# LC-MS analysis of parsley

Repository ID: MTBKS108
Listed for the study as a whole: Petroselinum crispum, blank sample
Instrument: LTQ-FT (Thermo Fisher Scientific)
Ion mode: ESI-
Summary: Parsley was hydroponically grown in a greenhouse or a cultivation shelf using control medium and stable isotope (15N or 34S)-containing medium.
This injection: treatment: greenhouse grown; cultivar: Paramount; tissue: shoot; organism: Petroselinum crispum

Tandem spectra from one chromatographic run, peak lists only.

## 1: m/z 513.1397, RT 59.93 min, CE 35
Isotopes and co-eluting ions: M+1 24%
162.9697;784|164.0429;415|165.0820;222|187.2073;35|210.1710;17|219.1926;16|269.1996;17|288.9719;23|291.2879;18|307.3142;35|315.2017;17|327.0850;21|339.1062;16|349.1793;482|350.1954;999|351.1436;968|367.0533;187|368.3412;526|369.1894;896|379.4144;17|401.0133;20|409.1468;15|411.2565;38|418.1010;22|425.3466;18|427.3560;18|453.0972;30|455.3973;46|469.3272;81|471.1297;748|473.4205;27|483.2685;20|487.1804;18|492.8939;144|494.8946;71|497.4064;77

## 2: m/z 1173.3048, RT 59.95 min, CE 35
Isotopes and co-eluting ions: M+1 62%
965.1414;30|985.1406;14|1086.9910;24|1111.2629;14|1129.1947;999

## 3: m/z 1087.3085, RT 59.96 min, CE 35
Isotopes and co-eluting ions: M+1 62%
325.1849;143|327.0312;219|451.0856;139|469.1476;239|470.3669;175|617.0779;280|618.1083;163|706.2903;149|717.1304;90|718.1233;82|760.4119;78|761.4384;203|762.3453;191|779.2094;300|780.1342;349|822.0103;122|837.4561;95|861.1960;90|923.2517;895|924.1805;999|925.9794;94|939.1494;68|943.3021;260|944.2931;402|957.6864;83|967.7474;89|982.4243;358|983.4292;84|986.0708;123|1000.4224;532|1001.6750;214|1026.3099;119|1043.2015;155|1044.2832;84|1069.2437;787|1070.2766;672

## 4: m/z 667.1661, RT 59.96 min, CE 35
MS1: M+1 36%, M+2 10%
190.9849;23|195.0158;25|196.8430;36|205.0625;34|209.0708;32|227.1096;48|240.9710;37|255.1141;244|257.0871;40|265.0333;28|269.0949;46|271.0030;74|283.0945;399|284.0503;572|285.1133;460|298.0388;736|299.2119;999|313.2227;124|327.1609;41|338.9650;30|341.0148;93|353.0500;283|357.2358;24|429.1582;156|443.2299;78|461.2961;77|487.2519;33|491.5226;29|505.1771;113|579.3055;23|622.9074;92|637.4276;39|639.3010;119|648.5508;46|649.3527;50|652.2078;104

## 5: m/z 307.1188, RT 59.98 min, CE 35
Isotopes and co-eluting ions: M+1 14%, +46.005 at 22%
99.0753;14|118.9379;41|145.0186;263|161.0157;21|163.0336;155|177.0034;31|187.0987;43|188.9234;82|190.8935;36|205.2300;13|207.1336;15|215.0982;11|217.1995;999|219.1205;19|227.1547;16|233.0862;57|245.0881;84|247.1088;62|255.3161;18|259.0100;12|262.8231;73|277.2048;88|279.2078;41|284.7595;19|289.0798;377|291.1251;12

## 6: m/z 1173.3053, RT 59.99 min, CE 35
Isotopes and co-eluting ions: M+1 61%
965.0767;28|1086.9971;29|1129.0940;999|1155.1868;11

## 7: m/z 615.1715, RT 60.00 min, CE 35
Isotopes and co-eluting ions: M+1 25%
253.0714;13|268.9728;32|291.2116;36|307.1995;157|325.1923;82|349.2017;98|367.1815;44|389.1716;43|407.3550;13|415.1342;15|425.1205;81|427.2073;373|451.1696;186|469.2722;778|471.1218;999|509.1539;106|513.1767;181|521.2662;19|525.3065;21|526.4019;14|527.3311;14|529.0771;63|535.2294;34|542.3553;134|543.2013;71|553.2796;191|554.2329;11|555.0316;25|564.2778;38|570.1777;33|571.3082;119|579.1718;11|584.2676;46|596.3403;17|597.2444;101|598.5239;13

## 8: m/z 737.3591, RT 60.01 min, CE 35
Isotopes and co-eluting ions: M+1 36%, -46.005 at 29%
269.1320;650|270.0983;86|319.2695;55|381.1399;59|401.4480;57|473.0533;96|485.2324;60|486.9607;75|532.8402;52|543.3552;73|547.3743;62|564.6312;77|569.0325;70|575.0491;74|587.1738;712|588.2266;287|589.2989;941|591.6613;112|605.2023;324|617.3283;70|629.1787;104|631.6006;113|646.9986;58|649.1815;269|650.8017;57|653.5999;67|674.2050;77|677.3271;734|690.7988;323|692.6362;107|693.3246;999|695.1730;765|696.1104;199|706.8417;295|715.4305;170|719.3674;329

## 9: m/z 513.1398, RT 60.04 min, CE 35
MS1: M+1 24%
145.0257;12|163.0844;501|289.1264;11|307.1472;20|349.1824;999|367.1107;532|409.1851;45|469.2319;273

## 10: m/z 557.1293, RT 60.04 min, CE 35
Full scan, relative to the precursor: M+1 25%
349.2053;10|471.1769;15|513.1226;999|535.0363;12

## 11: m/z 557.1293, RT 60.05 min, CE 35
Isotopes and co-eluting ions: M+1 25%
349.2348;21|471.2234;12|513.1318;999|514.1920;409|535.3309;19

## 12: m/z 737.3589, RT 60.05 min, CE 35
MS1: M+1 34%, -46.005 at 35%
250.0493;66|269.0713;409|392.3860;119|415.1385;140|462.2900;59|473.1974;280|477.7773;67|529.5615;56|530.3546;54|545.2586;90|549.4901;60|553.4567;80|563.0701;87|575.0781;206|581.3893;59|582.9235;84|587.1598;962|588.1843;442|589.2811;804|605.2706;167|609.5062;131|647.3714;64|649.2520;53|663.1115;57|665.5050;94|668.9789;78|674.2408;55|677.1727;785|691.3292;631|693.1748;999|695.2684;598|696.4831;136|714.9617;231|715.8366;91|719.3217;210|722.4385;65

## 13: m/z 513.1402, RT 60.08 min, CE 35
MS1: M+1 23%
145.1421;11|162.9927;504|186.9886;14|289.0818;11|291.2201;16|307.1375;31|325.0618;10|349.0833;999|367.1121;515|409.2552;85|469.2515;307|495.2252;10

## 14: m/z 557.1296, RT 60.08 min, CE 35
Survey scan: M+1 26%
349.2056;12|471.0930;13|513.1317;999

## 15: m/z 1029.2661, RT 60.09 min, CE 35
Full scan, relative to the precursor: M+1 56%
659.1489;10|821.2216;30|943.0642;13|985.1559;999|985.8636;11

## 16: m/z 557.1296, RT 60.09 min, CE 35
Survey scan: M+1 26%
471.0082;21|513.1728;999|514.2227;506|534.9511;14|535.6180;35

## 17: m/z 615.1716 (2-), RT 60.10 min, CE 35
187.0845;23|291.1718;43|307.2315;160|313.2181;24|325.2632;119|349.2224;62|389.1961;61|425.1664;119|427.1828;418|451.1602;218|453.2696;19|460.1332;18|469.2663;999|471.2651;958|509.1867;192|511.3566;36|513.1973;257|521.3271;20|527.6639;21|529.3359;29|542.1956;112|543.1909;105|553.0731;239|562.2346;19|570.3133;60|571.2933;198|584.2392;62|585.1862;22|592.5328;22|593.4813;21|597.2432;150|717.2557;56|718.1639;23|761.0849;122|779.4285;19|1067.2354;42

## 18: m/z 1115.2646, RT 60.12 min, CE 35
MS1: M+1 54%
863.0331;20|985.3506;20|1027.1177;999|1028.3518;16|1029.0972;25|1070.9514;213

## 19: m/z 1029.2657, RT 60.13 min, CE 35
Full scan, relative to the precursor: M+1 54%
756.5429;14|821.0459;26|865.1833;17|984.4828;75|985.1970;999

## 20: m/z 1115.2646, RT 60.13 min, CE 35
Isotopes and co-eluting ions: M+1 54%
864.2440;25|986.2207;18|1027.4889;125|1028.1448;999|1029.9611;52|1054.2412;18|1071.9617;224

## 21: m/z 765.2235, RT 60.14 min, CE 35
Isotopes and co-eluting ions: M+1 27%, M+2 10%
467.5533;15|485.3464;58|503.3634;47|509.5349;13|559.3423;10|583.4776;17|603.2495;11|617.1891;80|620.7593;11|635.1028;10|676.9921;28|718.2180;12|720.6722;110|721.2846;999|747.5162;224

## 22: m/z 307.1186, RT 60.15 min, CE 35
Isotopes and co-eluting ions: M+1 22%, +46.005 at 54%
98.9977;53|119.0322;34|145.0596;104|161.0982;25|163.0174;84|174.0304;56|175.1306;13|187.0892;24|189.0752;100|191.2251;73|201.1816;40|207.0811;14|217.1995;999|233.1566;128|245.1924;103|247.1021;77|255.1882;10|263.1483;35|271.7820;14|273.2262;19|277.1813;79|279.2788;40|289.0219;325|292.1867;14

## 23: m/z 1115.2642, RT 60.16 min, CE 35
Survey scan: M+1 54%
863.0454;17|985.2220;32|1027.0715;999|1028.3053;14|1028.9830;34|1070.3898;17|1071.0156;198

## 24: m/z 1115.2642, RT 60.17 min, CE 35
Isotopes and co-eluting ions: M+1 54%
863.8979;17|984.6024;17|985.6377;16|986.3401;27|1027.1985;314|1028.1740;999|1030.0555;34|1054.2277;12|1070.7347;56|1072.0442;229

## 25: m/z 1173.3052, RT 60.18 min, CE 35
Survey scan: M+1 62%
900.3744;12|985.7673;15|1088.1599;22|1112.1936;14|1130.1467;999|1156.1870;20

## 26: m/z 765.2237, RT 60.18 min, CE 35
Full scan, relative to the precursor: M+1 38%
316.3729;12|485.5099;58|503.4246;52|602.9352;29|617.3072;40|677.2443;12|718.5417;10|721.1221;999|729.4070;31|732.2576;11|742.7672;12|746.8510;30|747.4623;235

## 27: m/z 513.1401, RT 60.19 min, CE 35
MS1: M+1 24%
162.9535;510|164.0364;256|188.1758;11|197.0965;11|211.1927;89|265.0744;18|266.2829;27|289.9725;33|291.1880;39|292.0585;54|307.3704;37|308.0678;61|316.6564;55|325.9817;28|349.1588;521|350.0893;999|367.2225;379|368.2996;426|382.1999;22|400.3982;25|409.2611;73|410.2548;368|428.2272;32|440.0692;17|441.9708;11|453.1585;23|469.2034;79|470.2855;683|471.4476;11|477.4985;14|478.3814;11|482.1019;23|491.4758;85|492.1028;162|495.5391;22|496.2776;92

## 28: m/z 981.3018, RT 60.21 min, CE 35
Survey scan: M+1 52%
306.9225;198|423.1481;153|453.0936;661|461.1745;524|474.3955;90|563.1403;239|570.9597;118|635.2772;399|655.1594;311|673.2513;999|681.3741;128|757.4253;948|787.2797;570|799.2068;479|817.3451;118|878.6169;199|894.8113;202|903.2533;711|935.4685;137|937.2726;560|951.3351;410

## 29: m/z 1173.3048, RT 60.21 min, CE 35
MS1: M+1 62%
470.3022;15|966.1047;19|986.2133;12|1088.1024;28|1130.1122;999

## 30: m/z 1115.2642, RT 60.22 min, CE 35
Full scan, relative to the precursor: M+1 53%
617.5038;15|961.2628;15|967.1450;12|987.0291;18|1027.3612;44|1028.3799;242|1029.2188;999|1030.9678;69|1070.9147;16|1071.9548;11|1072.8688;252|1098.2524;13|1099.0298;40

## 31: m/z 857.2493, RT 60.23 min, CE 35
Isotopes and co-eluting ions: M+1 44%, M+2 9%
563.1285;13|564.1161;12|580.8632;11|587.3257;99|591.2577;23|607.4149;20|618.9294;11|658.2142;27|695.4672;23|758.8547;18|759.5038;14|781.3787;34|797.3582;36|813.2613;999|815.2535;12|821.5797;11|824.3150;55|824.9937;20|826.4858;10|839.4105;19

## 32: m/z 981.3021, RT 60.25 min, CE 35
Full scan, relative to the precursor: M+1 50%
284.2601;72|295.1775;80|422.5117;79|461.0770;101|463.2430;340|507.3344;331|508.8889;160|543.3923;191|562.3461;227|566.4526;94|586.5015;79|601.2675;131|617.1689;161|639.1909;249|651.0413;440|658.5026;335|659.4650;256|673.2916;116|697.7228;160|715.1140;197|735.2550;162|760.5008;124|813.5565;116|817.3286;146|819.3984;272|864.5753;371|893.2416;652|893.9386;94|894.8478;168|937.6637;94|963.1296;999|963.8650;242|964.9529;279

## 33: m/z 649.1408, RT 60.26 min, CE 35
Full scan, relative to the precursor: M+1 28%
211.1313;34|272.1996;13|341.2553;12|344.3757;11|437.3045;14|491.1536;11|498.3237;14|516.5140;10|517.4991;11|529.2784;11|547.2131;11|567.9169;26|573.2447;24|574.7664;11|586.2368;20|587.5105;11|588.3384;11|589.2717;22|593.1655;21|602.4088;13|603.2419;16|605.1816;999|606.1663;13|616.0317;25|621.6138;11|630.2630;53|631.1606;60

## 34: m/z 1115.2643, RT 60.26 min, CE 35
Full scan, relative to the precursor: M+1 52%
865.1493;10|986.9194;17|1011.3925;13|1027.2854;84|1028.5574;210|1029.2253;999|1030.8556;56|1072.9802;255|1096.4596;26|1098.1678;11|1098.9615;14

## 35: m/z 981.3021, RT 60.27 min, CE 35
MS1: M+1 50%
366.4034;210|390.0350;286|391.2079;323|408.3734;135|423.1059;172|424.3043;183|527.9496;147|546.4738;160|640.5184;436|656.3510;198|672.4620;711|674.1970;185|777.5754;297|788.3499;926|810.3812;172|837.5507;999|838.4130;273|854.4663;135|895.5581;135|922.4329;374|937.7069;593|938.4513;395|952.4275;249|964.5527;468

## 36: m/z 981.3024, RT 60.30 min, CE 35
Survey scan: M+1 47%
285.0966;233|325.3912;88|380.3753;259|392.3752;159|400.8498;260|403.1589;160|423.2568;199|434.1328;88|544.2544;206|587.3996;293|655.7408;142|793.3834;187|806.4766;79|819.4657;205|838.5005;999|848.1989;124|850.5944;251|896.2473;190|916.5771;290|920.6808;225|921.6857;170|923.4774;169|924.1464;332|937.9323;786|938.6001;213|960.3290;106|964.2428;864|965.2434;394

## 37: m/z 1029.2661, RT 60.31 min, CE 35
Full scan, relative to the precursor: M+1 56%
532.2864;14|822.7417;40|889.9280;10|897.6863;13|914.2500;14|933.5245;14|937.5331;13|943.1759;15|945.7463;18|959.3187;10|985.2209;48|987.1248;999|987.8789;21|1012.7080;26|1013.6724;37

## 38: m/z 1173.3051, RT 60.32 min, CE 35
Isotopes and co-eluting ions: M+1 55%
468.8699;12|554.1729;13|587.1490;40|617.0773;12|634.4657;19|704.6732;32|843.9835;18|863.5165;13|900.0214;21|1001.1089;37|1043.3163;24|1089.2748;27|1129.0875;31|1131.1039;999|1143.4783;20|1157.1423;62

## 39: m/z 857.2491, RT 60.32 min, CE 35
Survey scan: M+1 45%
309.1896;10|575.4291;26|583.9820;12|584.8096;23|585.6320;11|587.2374;77|605.3647;33|613.8071;18|617.3069;12|652.4600;16|659.2668;23|682.9876;23|695.3022;18|771.4158;15|784.6035;17|797.0938;18|811.2650;15|813.2512;999|815.6301;10

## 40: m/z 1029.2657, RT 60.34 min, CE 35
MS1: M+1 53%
581.5234;17|705.1248;13|823.3884;16|843.0706;13|909.6019;11|915.3839;11|942.4622;12|945.0833;37|985.2600;28|986.5305;157|987.2875;999|1012.0890;25
